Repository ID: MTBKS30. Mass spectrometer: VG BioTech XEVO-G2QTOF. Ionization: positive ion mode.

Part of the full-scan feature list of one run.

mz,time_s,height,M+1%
659.157,161,4.6e2,-
151.076,161,4.2e2,-
804.153,161,4.0e2,-
499.133,161,6.5e2,-
499.113,161,5.1e2,-
243.085,161,3.6e2,-
518.128,161,6.0e2,-
1415.402,161,4.2e2,29
248.130,161,5.2e2,-
131.068,161,3.7e2,-
341.068,162,1.1e3,-
181.049,162,7.2e2,-
267.162,162,4.7e2,-
706.176,162,7.4e2,-
325.088,162,3.9e2,-
345.645,162,3.9e2,-
337.089,162,3.7e2,-
217.071,162,5.4e2,-
183.068,162,4.3e2,-
131.070,163,4.4e2,-
516.123,163,6.2e2,-
726.237,163,3.7e2,-
321.146,163,9.0e2,-
449.198,163,7.4e2,-
393.058,163,4.4e2,-
442.164,163,4.1e2,-
303.136,163,4.0e2,-
242.136,163,4.7e2,-
803.144,163,4.2e2,-
726.220,164,6.4e2,-
110.019,164,4.7e2,-
804.137,164,3.8e2,-
169.049,164,8.9e2,-
727.211,164,5.7e2,-
619.255,164,3.6e2,-
449.196,164,4.3e2,-
516.113,164,4.2e2,-
207.137,164,3.8e2,-
762.116,164,4.9e2,-
113.058,164,4.0e2,-
727.234,164,3.7e2,-
403.077,164,4.0e2,-
1417.409,164,7.4e2,-
487.120,164,4.7e2,-
295.064,164,3.6e2,-
321.144,165,9.0e2,-
1116.207,165,4.8e2,42
748.155,165,4.8e2,-
736.155,165,8.1e2,81
447.111,165,7.7e2,-
166.085,165,6.4e2,-
394.588,165,3.6e2,33
712.214,165,3.6e2,-
693.188,165,6.9e2,-
447.122,165,4.9e2,33
1418.392,165,6.6e2,-
287.115,165,1.0e3,-
762.107,165,7.1e2,-
727.228,165,6.5e2,-
335.118,165,5.0e2,-
519.137,165,3.9e2,-
157.049,165,3.8e2,-
809.111,165,5.1e2,-
139.039,165,4.2e2,-
762.113,165,7.9e2,63
1418.366,166,7.5e2,-
265.152,166,8.5e2,-
537.163,166,3.8e2,-
403.072,166,3.6e2,-
448.198,166,7.3e2,-
693.197,166,7.1e2,-
803.153,166,4.7e2,-
1415.352,166,4.3e2,-
735.151,166,3.7e2,143
747.152,166,9.7e2,-
723.183,166,4.1e2,-
175.060,166,4.4e2,-
499.199,166,4.4e2,-
308.170,166,4.5e2,-
804.150,166,4.2e2,-
808.115,167,8.6e2,-
518.148,167,9.3e2,-
727.210,167,6.3e2,-
353.128,167,3.6e2,-
480.220,167,3.6e2,-
463.123,167,1.1e3,26
693.198,167,6.3e2,-
499.194,167,4.3e2,-
803.138,167,5.3e2,-
356.102,167,5.1e2,-
447.128,167,4.4e2,-
265.142,167,4.4e2,-
196.061,168,4.7e2,-
399.110,168,7.8e2,-
265.152,168,6.2e2,-
499.121,168,5.6e2,-
407.210,168,4.9e2,-
199.058,168,4.3e2,-
803.130,168,4.3e2,-
518.134,168,7.5e2,-
480.203,168,8.3e2,-
516.129,168,5.9e2,-
483.200,168,4.3e2,-
207.064,168,3.9e2,-
499.153,168,6.3e2,-
189.074,168,4.5e2,-
443.225,168,3.6e2,29
325.094,168,5.1e2,-
199.060,168,4.3e2,-
378.175,169,4.6e2,-
566.237,169,4.1e2,-
407.204,169,4.0e2,-
400.116,169,3.7e2,-
518.139,169,8.3e2,27
443.229,169,5.8e2,-
351.148,169,5.2e2,-
337.088,169,7.3e2,-
565.250,169,6.8e2,-
318.157,169,5.3e2,-
164.042,169,4.6e2,-
155.071,169,4.2e2,-
207.102,169,4.1e2,-
378.181,169,4.6e2,-
407.216,169,4.2e2,-
1417.401,169,9.2e2,-
747.148,170,4.0e2,50
705.176,170,1.0e3,-
693.210,170,6.4e2,-
139.040,170,5.4e2,-
318.151,170,4.1e2,-
726.231,170,6.4e2,-
151.039,170,6.1e2,-
413.150,170,5.3e2,-
1418.389,170,7.3e2,-
518.153,170,7.2e2,-
281.097,170,7.2e2,-
487.113,170,6.1e2,-
137.059,170,8.7e2,-
327.111,170,4.7e2,-
164.043,170,3.7e2,-
1418.416,171,7.2e2,-
1415.376,171,7.8e2,-
747.137,171,5.4e2,-
762.113,171,3.9e2,-
469.112,171,3.7e2,-
353.088,171,7.1e2,-
1416.350,171,3.8e2,-
341.087,171,9.5e2,-
689.172,171,8.0e2,-
689.183,171,5.8e2,-
1415.392,171,4.1e2,-
157.050,171,3.6e2,-
1416.372,171,5.9e2,-
1419.411,171,4.7e2,-
724.192,171,4.4e2,-
181.051,171,4.2e2,-
736.148,171,4.7e2,-
488.126,171,4.3e2,-
356.107,171,3.6e2,-
747.159,171,5.4e2,51
712.198,171,3.9e2,-
382.060,171,3.9e2,-
1415.368,171,6.6e2,-
1419.386,172,5.8e2,-
175.062,172,4.7e2,-
513.099,172,4.2e2,-
726.224,172,7.5e2,-
1415.343,172,6.9e2,-
723.170,172,4.2e2,-
706.171,172,6.7e2,-
689.185,172,3.9e2,63
693.194,172,9.7e2,-
747.170,172,3.8e2,-
747.138,172,3.6e2,-
205.122,172,1.0e3,-
735.157,172,3.7e2,-
310.149,172,4.4e2,-
747.155,173,5.0e2,-
726.206,173,4.7e2,-
223.132,173,5.2e2,-
382.062,173,4.1e2,-
124.075,173,3.9e2,-
448.115,173,4.9e2,-
708.206,173,6.4e2,-
1417.426,173,5.2e2,107
712.211,173,3.7e2,-
595.268,173,4.6e2,-
736.157,173,6.1e2,53
518.156,173,3.8e2,-
131.049,174,6.3e2,-
1418.367,174,5.7e2,-
706.181,174,5.6e2,-
163.074,174,4.0e2,-
1415.356,174,3.8e2,-
295.068,174,5.7e2,-
295.114,174,3.8e2,-
723.172,174,3.7e2,-
277.153,175,4.4e2,-
280.120,175,3.8e2,-
711.219,175,8.0e2,-
694.194,175,4.5e2,-
711.208,175,7.3e2,-
499.125,175,5.7e2,-
487.130,175,5.6e2,39
774.232,175,6.6e2,-
492.224,175,4.8e2,-
1253.319,175,5.7e2,-
273.060,175,5.3e2,-
711.200,176,6.4e2,-
205.122,176,4.6e2,-
680.074,176,3.6e2,-
1253.298,176,6.0e2,72
1335.340,176,6.7e2,-
207.103,176,7.9e2,-
301.032,176,4.6e2,-
303.053,176,9.9e2,-
467.115,176,6.7e2,-
223.133,176,4.5e2,-
288.146,176,4.5e2,-
1253.269,176,4.3e2,-
305.066,176,4.3e2,-
295.058,176,7.2e2,-
193.069,177,4.7e2,-
1254.322,177,3.7e2,-
630.163,177,9.2e2,-
1335.355,177,5.7e2,-
139.039,177,4.5e2,-
207.101,177,9.3e2,-
303.049,177,7.1e2,-
223.130,177,6.0e2,-
630.175,177,4.7e2,-
773.235,177,7.9e2,-
467.110,177,6.1e2,26
301.037,177,4.3e2,-
387.148,178,7.2e2,-
205.121,178,7.1e2,-
337.093,178,7.2e2,-
135.043,178,4.0e2,-
223.133,178,5.9e2,-
169.979,178,3.7e2,-
353.086,178,7.8e2,-
242.138,178,4.5e2,-
165.091,178,4.1e2,-
774.226,178,4.0e2,-
516.125,179,3.6e2,-
316.139,179,7.3e2,-
518.140,179,4.4e2,-
193.075,179,3.7e2,-
181.081,179,3.6e2,-
181.085,179,4.7e2,-
327.108,179,3.9e2,-
303.050,179,4.1e2,-
225.151,179,5.4e2,-
110.019,179,4.7e2,-
154.085,179,4.1e2,-
207.136,180,3.7e2,-
516.121,180,4.5e2,-
158.961,180,1.0e3,-
535.147,180,8.7e2,-
316.139,180,5.3e2,-
629.158,180,4.0e2,-
223.135,180,3.9e2,-
176.072,180,3.6e2,-
518.137,180,6.5e2,-
648.212,180,9.2e2,-
628.167,180,9.1e2,-
535.140,180,8.7e2,-
193.086,180,6.5e2,-
711.204,181,4.2e2,-
447.124,181,3.8e2,-
161.060,181,8.3e2,-
499.127,181,8.3e2,-
225.148,181,7.0e2,-
365.143,181,6.7e2,-
708.186,181,4.2e2,-
355.098,181,7.3e2,-
693.202,181,5.5e2,-
471.132,181,4.4e2,-
450.197,181,3.7e2,-
130.158,181,5.4e2,-
156.101,181,9.3e2,16
273.061,181,7.7e2,-
149.074,181,6.6e2,-
648.221,181,5.6e2,-
487.127,181,3.6e2,-
261.129,181,4.9e2,-
347.127,182,9.2e2,-
236.077,182,5.5e2,-
207.065,182,5.4e2,-
179.033,182,4.3e2,-
197.081,182,4.6e2,-
447.115,182,8.0e2,-
694.204,182,3.9e2,-
478.652,182,3.6e2,-
130.160,182,4.8e2,-
147.044,182,7.5e2,-
478.153,182,6.6e2,35
693.203,182,8.4e2,-
295.062,182,6.1e2,-
110.020,182,4.3e2,-
518.146,182,3.9e2,-
705.170,182,3.8e2,-
365.139,182,5.8e2,-
499.119,182,4.5e2,-
499.193,183,8.1e2,-
443.227,183,8.4e2,-
710.212,183,7.0e2,-
301.038,183,9.2e2,19
515.129,183,5.2e2,-
319.157,183,4.8e2,-
354.097,183,6.1e2,-
728.660,183,3.7e2,-
762.112,183,3.7e2,-
1063.292,183,4.7e2,-
551.628,183,4.6e2,-
301.042,183,8.9e2,-
560.616,183,8.3e2,-
181.086,183,6.4e2,-
544.140,183,4.4e2,-
1063.316,183,3.6e2,-
190.050,183,1.0e3,-
731.189,184,4.4e2,-
913.716,184,5.3e2,-
395.062,184,4.2e2,-
736.659,184,1.1e3,-
377.085,184,4.7e2,-
401.164,184,8.2e2,-
191.143,184,4.3e2,-
1061.280,184,4.1e2,-
707.169,184,1.0e3,50
551.125,184,7.2e2,-
146.031,184,3.7e2,-
1118.227,184,4.0e2,50
736.667,185,1.0e3,25
338.094,185,5.6e2,-
728.663,185,4.9e2,-
377.078,185,3.7e2,-
913.700,185,6.4e2,68
1118.209,185,5.0e2,52
135.043,185,6.4e2,-
764.118,185,3.8e2,-
558.609,185,8.3e2,-
499.126,185,5.9e2,-
601.085,185,4.9e2,-
728.170,185,7.5e2,-
731.185,185,7.3e2,30
561.106,185,6.4e2,-
301.033,185,5.8e2,-
403.198,185,5.2e2,-
179.033,185,7.5e2,-
913.202,185,7.4e2,-
1117.235,185,5.3e2,-
763.116,185,8.6e2,-
558.112,186,9.0e2,-
358.112,186,4.6e2,-
558.627,186,3.7e2,-
551.617,186,3.6e2,-
394.060,186,8.6e2,-
579.260,186,7.3e2,-
173.131,186,3.6e2,-
737.170,186,5.8e2,-
301.036,186,4.9e2,-
601.074,186,4.1e2,-
913.728,186,4.0e2,-
561.609,186,3.6e2,-
1118.207,186,4.6e2,-
157.048,186,3.6e2,-
506.204,186,6.9e2,25
517.131,186,5.0e2,-
736.657,186,1.0e3,-
377.084,186,5.4e2,30
710.216,186,4.6e2,-
193.049,187,5.3e2,-
728.676,187,5.3e2,-
401.160,187,8.1e2,-
543.630,187,6.9e2,21
1116.201,187,7.5e2,-
551.124,187,7.0e2,31
728.161,187,4.7e2,-
171.100,187,6.2e2,-
395.058,187,4.7e2,-
710.200,187,9.6e2,-
691.197,187,5.7e2,-
1063.293,187,4.3e2,61
219.144,187,3.8e2,-
736.640,187,3.7e2,-
693.200,187,5.1e2,-
369.116,187,4.0e2,-
1116.175,187,3.9e2,-
731.186,187,3.8e2,-
517.131,187,8.3e2,-
762.116,187,6.2e2,-
219.150,187,4.8e2,-
401.172,187,4.3e2,-
506.208,187,4.1e2,-
710.213,188,7.5e2,-
273.065,188,4.8e2,-
601.080,188,3.7e2,-
273.060,188,4.5e2,-
207.065,189,3.8e2,-
